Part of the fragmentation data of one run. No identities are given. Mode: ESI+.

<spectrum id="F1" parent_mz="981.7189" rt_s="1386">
<x>648.3649 979.7040 981.7195</x>
<height>17 308 999</height>
</spectrum>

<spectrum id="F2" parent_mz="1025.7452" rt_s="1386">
<x>727.4970 743.4954 1023.7312 1025.7460</x>
<height>15 13 320 999</height>
</spectrum>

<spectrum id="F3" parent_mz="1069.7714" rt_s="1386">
<x>771.5215 787.5164 1067.7563 1069.7708</x>
<height>31 23 336 999</height>
</spectrum>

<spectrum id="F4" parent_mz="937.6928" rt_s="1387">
<x>935.6782 937.6933</x>
<height>312 999</height>
</spectrum>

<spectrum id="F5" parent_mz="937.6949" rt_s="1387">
<x>935.6795 937.6940</x>
<height>317 999</height>
</spectrum>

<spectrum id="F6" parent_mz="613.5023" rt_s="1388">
<x>611.4133 611.9149 613.5010</x>
<height>161 171 999</height>
</spectrum>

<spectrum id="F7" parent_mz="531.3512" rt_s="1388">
<x>530.3795 530.8800 531.3501 531.3859</x>
<height>50 26 999 181</height>
</spectrum>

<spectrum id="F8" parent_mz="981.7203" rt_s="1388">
<x>648.3653 979.7054 981.7195</x>
<height>35 586 999</height>
</spectrum>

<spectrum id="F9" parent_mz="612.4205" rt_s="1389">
<x>611.4135 611.9154 612.4205</x>
<height>295 235 999</height>
</spectrum>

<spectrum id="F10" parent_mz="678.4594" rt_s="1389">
<x>309.2786 612.4193 612.9218 678.4590</x>
<height>18 25 21 999</height>
</spectrum>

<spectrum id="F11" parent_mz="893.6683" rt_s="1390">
<x>226.9522 891.6522 893.6667</x>
<height>16 337 999</height>
</spectrum>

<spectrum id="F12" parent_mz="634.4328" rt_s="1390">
<x>90.9769 226.9511 634.4327</x>
<height>8 25 999</height>
</spectrum>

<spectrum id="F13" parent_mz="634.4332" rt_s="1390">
<x>90.9762 226.9520 307.2641 362.9283 634.4331</x>
<height>7 28 7 7 999</height>
</spectrum>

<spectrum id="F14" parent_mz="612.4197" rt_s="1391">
<x>307.2621 309.2765 612.4201</x>
<height>9 9 999</height>
</spectrum>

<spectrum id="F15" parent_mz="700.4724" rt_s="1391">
<x>90.9765 226.9514 362.9288 633.4251 633.9297 634.4324 634.9336 635.4355 698.9657 700.4723</x>
<height>18 25 17 26 18 51 40 25 13 999</height>
</spectrum>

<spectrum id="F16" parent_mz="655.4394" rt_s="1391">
<x>309.2794 621.4238 653.4966 655.4393</x>
<height>16 14 49 999</height>
</spectrum>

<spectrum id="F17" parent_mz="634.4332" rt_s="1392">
<x>226.9521 309.2793 362.9269 634.4337</x>
<height>22 8 6 999</height>
</spectrum>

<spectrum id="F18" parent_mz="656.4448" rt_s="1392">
<x>307.2639 309.2791 370.2313 654.4998 656.4462</x>
<height>9 9 7 12 999</height>
</spectrum>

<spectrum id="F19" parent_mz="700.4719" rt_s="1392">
<x>226.9526 633.4281 634.4333 634.9384 635.4360 698.4612 700.4720</x>
<height>13 20 52 29 16 14 999</height>
</spectrum>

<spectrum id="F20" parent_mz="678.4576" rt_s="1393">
<x>307.2621 612.9220 643.4386 643.9387 678.4585</x>
<height>14 13 19 17 999</height>
</spectrum>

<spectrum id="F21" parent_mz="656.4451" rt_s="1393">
<x>307.2657 309.2792 370.2329 654.4997 656.4462</x>
<height>6 10 12 5 999</height>
</spectrum>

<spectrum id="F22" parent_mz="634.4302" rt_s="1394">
<x>90.9766 226.9513 307.2640 309.2782 634.4332</x>
<height>13 25 7 10 999</height>
</spectrum>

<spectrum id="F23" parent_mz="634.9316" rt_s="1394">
<x>226.9522 633.4257 634.9344</x>
<height>40 656 999</height>
</spectrum>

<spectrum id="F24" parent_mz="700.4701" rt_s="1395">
<x>226.9519 362.9266 634.4341 634.9351 665.4529 700.4727</x>
<height>24 15 21 16 17 999</height>
</spectrum>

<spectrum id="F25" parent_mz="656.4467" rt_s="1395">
<x>307.2632 309.2781 370.2330 656.4462</x>
<height>9 9 16 999</height>
</spectrum>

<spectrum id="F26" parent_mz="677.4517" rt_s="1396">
<x>307.2644 309.2805 643.4404 675.4061 677.4525</x>
<height>17 20 20 13 999</height>
</spectrum>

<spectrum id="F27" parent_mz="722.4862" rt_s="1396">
<x>370.2322 655.4392 656.4478 656.4822 656.9504 657.4892 720.9703 722.4858</x>
<height>44 28 59 77 50 33 22 999</height>
</spectrum>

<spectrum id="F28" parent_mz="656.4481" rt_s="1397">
<x>307.2628 309.2787 370.2322 656.4465</x>
<height>7 11 13 999</height>
</spectrum>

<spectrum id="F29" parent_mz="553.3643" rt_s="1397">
<x>551.3550 553.3639</x>
<height>22 999</height>
</spectrum>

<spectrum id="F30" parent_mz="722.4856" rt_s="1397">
<x>309.2779 370.2331 655.4435 655.9433 656.4476 656.4846 656.9474 657.4871 720.9768 722.4858</x>
<height>23 16 16 16 43 49 27 20 20 999</height>
</spectrum>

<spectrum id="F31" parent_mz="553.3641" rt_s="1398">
<x>339.3271 551.3553 553.3633</x>
<height>12 15 999</height>
</spectrum>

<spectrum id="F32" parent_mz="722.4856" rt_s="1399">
<x>656.4504 656.4821 687.4597 722.4858</x>
<height>19 21 17 999</height>
</spectrum>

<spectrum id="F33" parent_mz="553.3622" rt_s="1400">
<x>551.3534 553.3630</x>
<height>25 999</height>
</spectrum>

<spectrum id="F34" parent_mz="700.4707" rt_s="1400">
<x>90.9769 226.9520 307.2643 309.2800 362.9271 698.5244 700.4717</x>
<height>18 23 9 11 9 15 999</height>
</spectrum>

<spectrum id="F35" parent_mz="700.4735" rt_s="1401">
<x>90.9766 226.9530 307.2641 309.2780 310.2827 362.9285 633.4208 698.5247 700.4723</x>
<height>11 17 12 11 6 8 6 8 999</height>
</spectrum>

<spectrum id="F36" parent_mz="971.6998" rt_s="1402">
<x>689.4447 971.6990</x>
<height>11 999</height>
</spectrum>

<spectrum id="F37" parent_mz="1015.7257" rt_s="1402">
<x>733.4690 1015.7255</x>
<height>11 999</height>
</spectrum>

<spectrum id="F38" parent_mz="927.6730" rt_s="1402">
<x>927.6736</x>
<height>999</height>
</spectrum>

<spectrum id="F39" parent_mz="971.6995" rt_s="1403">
<x>689.4443 690.4451 771.5219 971.6999</x>
<height>6 6 6 999</height>
</spectrum>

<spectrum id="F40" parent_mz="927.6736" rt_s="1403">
<x>927.6732</x>
<height>999</height>
</spectrum>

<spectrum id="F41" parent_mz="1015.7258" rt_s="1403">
<x>148.9252 733.4678 815.5425 1015.7245</x>
<height>7 12 7 999</height>
</spectrum>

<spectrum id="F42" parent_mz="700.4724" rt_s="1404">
<x>90.9768 226.9516 307.2628 309.2779 362.9255 700.4719</x>
<height>7 11 7 18 7 999</height>
</spectrum>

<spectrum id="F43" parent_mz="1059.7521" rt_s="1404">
<x>777.4993 859.5760 1059.7511</x>
<height>18 16 999</height>
</spectrum>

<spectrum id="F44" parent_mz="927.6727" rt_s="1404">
<x>645.4150 927.6734</x>
<height>6 999</height>
</spectrum>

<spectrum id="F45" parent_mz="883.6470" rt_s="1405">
<x>883.6470</x>
<height>999</height>
</spectrum>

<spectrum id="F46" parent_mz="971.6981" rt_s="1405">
<x>971.6982</x>
<height>999</height>
</spectrum>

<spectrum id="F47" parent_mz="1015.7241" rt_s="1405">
<x>733.4669 1015.7250</x>
<height>18 999</height>
</spectrum>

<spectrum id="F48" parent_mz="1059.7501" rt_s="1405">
<x>777.4981 778.4995 859.5805 1059.7521</x>
<height>30 19 18 999</height>
</spectrum>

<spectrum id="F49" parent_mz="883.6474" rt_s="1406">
<x>883.6473</x>
<height>999</height>
</spectrum>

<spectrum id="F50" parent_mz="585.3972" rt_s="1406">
<x>227.2012 585.3974</x>
<height>8 999</height>
</spectrum>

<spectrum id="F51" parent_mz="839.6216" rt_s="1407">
<x>90.9775 226.9506 362.9259 839.6210</x>
<height>11 14 10 999</height>
</spectrum>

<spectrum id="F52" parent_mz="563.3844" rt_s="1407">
<x>90.9773 226.9512 561.3968 563.3840</x>
<height>20 56 87 999</height>
</spectrum>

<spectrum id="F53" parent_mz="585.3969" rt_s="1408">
<x>227.2015 585.3973</x>
<height>6 999</height>
</spectrum>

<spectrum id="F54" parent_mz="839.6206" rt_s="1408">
<x>839.6210</x>
<height>999</height>
</spectrum>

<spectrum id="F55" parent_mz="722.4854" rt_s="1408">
<x>307.2631 309.2792 722.4861</x>
<height>11 14 999</height>
</spectrum>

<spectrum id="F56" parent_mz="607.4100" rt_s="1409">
<x>227.2005 309.2794 575.3727 605.4240 607.4099</x>
<height>8 6 5 24 999</height>
</spectrum>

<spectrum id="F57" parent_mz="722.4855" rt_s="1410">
<x>307.2641 309.2792 722.4856</x>
<height>14 16 999</height>
</spectrum>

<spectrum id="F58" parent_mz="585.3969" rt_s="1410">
<x>585.3970</x>
<height>999</height>
</spectrum>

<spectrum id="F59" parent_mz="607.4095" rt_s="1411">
<x>227.2001 309.2786 575.3755 605.4225 607.4097</x>
<height>13 7 10 22 999</height>
</spectrum>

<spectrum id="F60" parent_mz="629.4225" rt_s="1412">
<x>227.2003 309.2795 627.4178 629.4232</x>
<height>12 8 6 999</height>
</spectrum>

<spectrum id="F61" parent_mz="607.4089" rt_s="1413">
<x>227.2005 309.2787 355.0691 575.3776 575.8763 605.4218 607.4103</x>
<height>17 10 15 22 11 29 999</height>
</spectrum>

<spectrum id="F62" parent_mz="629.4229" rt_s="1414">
<x>227.2006 309.2790 629.4235</x>
<height>19 15 999</height>
</spectrum>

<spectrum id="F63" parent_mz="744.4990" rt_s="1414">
<x>307.2632 309.2792 370.2319 612.4585 744.4985</x>
<height>12 22 10 17 999</height>
</spectrum>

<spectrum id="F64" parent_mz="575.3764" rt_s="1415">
<x>573.3887 575.3765</x>
<height>18 999</height>
</spectrum>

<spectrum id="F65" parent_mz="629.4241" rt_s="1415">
<x>227.2012 309.2793 561.4466 629.4233</x>
<height>17 14 10 999</height>
</spectrum>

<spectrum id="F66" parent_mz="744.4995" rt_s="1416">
<x>307.2640 309.2774 744.4985</x>
<height>15 15 999</height>
</spectrum>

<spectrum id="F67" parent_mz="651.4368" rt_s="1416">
<x>227.2002 648.9258 649.4475 651.4365</x>
<height>14 16 52 999</height>
</spectrum>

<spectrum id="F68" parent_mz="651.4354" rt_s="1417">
<x>227.2005 309.2801 649.4459 651.4354</x>
<height>23 11 32 999</height>
</spectrum>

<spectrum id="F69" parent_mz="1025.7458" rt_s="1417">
<x>743.4905 1023.7324 1025.7455</x>
<height>18 28 999</height>
</spectrum>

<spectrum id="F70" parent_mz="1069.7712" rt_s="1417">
<x>771.5189 787.5173 1067.7610 1069.7732</x>
<height>18 22 25 999</height>
</spectrum>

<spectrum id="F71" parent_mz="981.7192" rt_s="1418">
<x>648.3633 979.7067 981.7194</x>
<height>14 28 999</height>
</spectrum>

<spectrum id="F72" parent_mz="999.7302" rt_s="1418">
<x>997.6887 999.7306</x>
<height>42 999</height>
</spectrum>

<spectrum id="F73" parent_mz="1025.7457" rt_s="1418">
<x>727.4945 743.4899 744.4890 1023.7305 1025.7451</x>
<height>10 10 8 17 999</height>
</spectrum>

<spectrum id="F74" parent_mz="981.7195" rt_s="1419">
<x>648.3633 979.7036 981.7195</x>
<height>8 25 999</height>
</spectrum>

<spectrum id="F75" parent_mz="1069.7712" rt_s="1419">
<x>771.5201 772.5253 787.5170 788.5188 1067.7561 1069.7711</x>
<height>23 11 22 16 22 999</height>
</spectrum>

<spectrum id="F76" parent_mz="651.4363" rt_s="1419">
<x>227.2006 649.4482 651.4357</x>
<height>19 28 999</height>
</spectrum>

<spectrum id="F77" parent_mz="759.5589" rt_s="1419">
<x>759.5581</x>
<height>999</height>
</spectrum>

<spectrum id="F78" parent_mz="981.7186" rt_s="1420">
<x>648.3596 979.7064 981.7207</x>
<height>8 27 999</height>
</spectrum>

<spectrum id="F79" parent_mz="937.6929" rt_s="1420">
<x>935.6821 937.6937</x>
<height>29 999</height>
</spectrum>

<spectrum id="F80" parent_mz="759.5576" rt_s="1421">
<x>759.5581</x>
<height>999</height>
</spectrum>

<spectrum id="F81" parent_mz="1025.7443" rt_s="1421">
<x>727.4964 1023.7297 1025.7448</x>
<height>16 46 999</height>
</spectrum>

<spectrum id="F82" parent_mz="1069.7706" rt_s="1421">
<x>648.3631 771.5218 787.5146 1067.7587 1069.7712</x>
<height>24 21 24 26 999</height>
</spectrum>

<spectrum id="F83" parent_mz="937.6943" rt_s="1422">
<x>935.6777 937.6936</x>
<height>30 999</height>
</spectrum>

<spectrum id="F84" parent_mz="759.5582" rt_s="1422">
<x>759.5584</x>
<height>999</height>
</spectrum>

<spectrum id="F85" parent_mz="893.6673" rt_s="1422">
<x>891.6561 893.6659</x>
<height>29 999</height>
</spectrum>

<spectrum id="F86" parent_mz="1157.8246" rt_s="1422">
<x>859.5745 875.5675 1155.8044 1157.8240</x>
<height>45 47 34 999</height>
</spectrum>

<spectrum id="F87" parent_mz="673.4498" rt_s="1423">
<x>227.2004 309.2774 671.5345 673.4481</x>
<height>31 17 14 999</height>
</spectrum>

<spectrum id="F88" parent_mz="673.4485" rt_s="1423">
<x>227.2006 309.2794 673.4495</x>
<height>27 15 999</height>
</spectrum>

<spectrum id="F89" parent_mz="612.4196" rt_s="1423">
<x>610.4044 610.4324 610.8975 612.4198</x>
<height>21 73 18 999</height>
</spectrum>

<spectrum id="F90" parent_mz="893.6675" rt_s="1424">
<x>891.6506 893.6678</x>
<height>37 999</height>
</spectrum>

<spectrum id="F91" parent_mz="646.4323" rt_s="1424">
<x>546.4231 612.4184 612.9220 644.3923 644.4476 646.4338</x>
<height>57 169 110 899 51 999</height>
</spectrum>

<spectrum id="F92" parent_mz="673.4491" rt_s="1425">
<x>227.2007 309.2788 673.4493</x>
<height>20 16 999</height>
</spectrum>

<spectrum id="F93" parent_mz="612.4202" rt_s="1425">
<x>610.3973 610.4311 610.9000 612.4194</x>
<height>35 72 30 999</height>
</spectrum>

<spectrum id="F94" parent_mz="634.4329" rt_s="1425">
<x>90.9766 226.9515 605.3948 632.4448 634.4326</x>
<height>9 22 12 43 999</height>
</spectrum>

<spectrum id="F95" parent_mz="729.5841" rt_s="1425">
<x>686.4398 729.5843</x>
<height>32 999</height>
</spectrum>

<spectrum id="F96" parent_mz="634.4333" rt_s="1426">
<x>226.9509 605.3907 632.4470 634.4333</x>
<height>12 7 31 999</height>
</spectrum>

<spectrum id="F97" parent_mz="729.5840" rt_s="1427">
<x>686.4377 687.4435 695.4626 729.5833</x>
<height>113 41 16 999</height>
</spectrum>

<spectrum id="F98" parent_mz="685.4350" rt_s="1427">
<x>644.3923 645.3944 682.9532 683.4606 685.4344</x>
<height>86 29 29 18 999</height>
</spectrum>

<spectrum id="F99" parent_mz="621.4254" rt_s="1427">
<x>524.4421 619.4363 621.4249</x>
<height>37 149 999</height>
</spectrum>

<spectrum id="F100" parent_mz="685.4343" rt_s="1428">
<x>644.3914 645.3943 682.9529 683.4587 685.4338</x>
<height>35 15 17 15 999</height>
</spectrum>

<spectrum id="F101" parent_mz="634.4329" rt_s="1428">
<x>226.9514 632.4442 634.4324</x>
<height>15 36 999</height>
</spectrum>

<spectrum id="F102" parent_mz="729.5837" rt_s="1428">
<x>685.4326 686.4371 687.4407 688.4435 695.4592 695.9690 729.5829</x>
<height>32 350 133 19 20 16 999</height>
</spectrum>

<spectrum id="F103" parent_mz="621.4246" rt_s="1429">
<x>524.4432 619.4369 621.4238</x>
<height>50 299 999</height>
</spectrum>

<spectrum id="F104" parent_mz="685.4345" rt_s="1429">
<x>644.3904 645.3927 682.9541 683.4573 685.4343</x>
<height>19 8 9 8 999</height>
</spectrum>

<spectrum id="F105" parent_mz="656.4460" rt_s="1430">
<x>521.4542 654.4587 656.4458</x>
<height>7 27 999</height>
</spectrum>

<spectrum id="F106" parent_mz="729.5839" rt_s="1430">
<x>685.4322 686.4380 687.4400 688.4445 695.4623 695.9616 729.5836</x>
<height>58 731 254 38 50 41 999</height>
</spectrum>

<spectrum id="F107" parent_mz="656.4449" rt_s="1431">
<x>309.2787 654.4604 656.4460</x>
<height>8 17 999</height>
</spectrum>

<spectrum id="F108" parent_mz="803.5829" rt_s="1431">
<x>801.0620 803.5846</x>
<height>12 999</height>
</spectrum>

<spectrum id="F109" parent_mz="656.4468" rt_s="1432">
<x>309.2800 589.4802 654.4605 656.4466</x>
<height>8 12 16 999</height>
</spectrum>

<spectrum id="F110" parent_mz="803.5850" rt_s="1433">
<x>801.5707 803.5857</x>
<height>14 999</height>
</spectrum>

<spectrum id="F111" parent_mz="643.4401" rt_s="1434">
<x>62.9816 125.9360 309.2791 546.4247 575.4629 641.4947 643.4384</x>
<height>30 41 30 55 40 64 999</height>
</spectrum>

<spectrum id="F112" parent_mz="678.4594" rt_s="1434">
<x>309.2795 646.4346 676.4733 678.4598</x>
<height>16 13 33 999</height>
</spectrum>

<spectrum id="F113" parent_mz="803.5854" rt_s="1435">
<x>801.0615 801.5663 803.5845</x>
<height>22 19 999</height>
</spectrum>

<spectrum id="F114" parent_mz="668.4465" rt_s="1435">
<x>331.2222 601.4782 665.9528 666.4550 668.4461</x>
<height>20 21 292 257 999</height>
</spectrum>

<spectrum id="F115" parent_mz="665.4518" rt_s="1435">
<x>309.2802 331.2228 662.9803 663.4650 665.4518</x>
<height>19 19 20 91 999</height>
</spectrum>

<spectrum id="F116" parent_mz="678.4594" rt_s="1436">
<x>309.2787 676.4720 678.4598</x>
<height>14 13 999</height>
</spectrum>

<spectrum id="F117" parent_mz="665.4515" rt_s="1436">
<x>309.2792 662.9804 663.4649 665.4517</x>
<height>17 19 88 999</height>
</spectrum>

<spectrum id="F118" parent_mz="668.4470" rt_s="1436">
<x>665.9534 666.4554 668.4457</x>
<height>487 321 999</height>
</spectrum>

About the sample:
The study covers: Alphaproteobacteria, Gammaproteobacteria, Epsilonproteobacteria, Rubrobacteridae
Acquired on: maXis
Preparation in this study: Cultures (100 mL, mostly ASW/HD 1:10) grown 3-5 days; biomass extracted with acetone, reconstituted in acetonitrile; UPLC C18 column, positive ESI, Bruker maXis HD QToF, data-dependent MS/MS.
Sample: extract: acetone extract of biomass; method: C18 reversed phase, positive ESI, maXis QToF; material: bacterial cells
Study: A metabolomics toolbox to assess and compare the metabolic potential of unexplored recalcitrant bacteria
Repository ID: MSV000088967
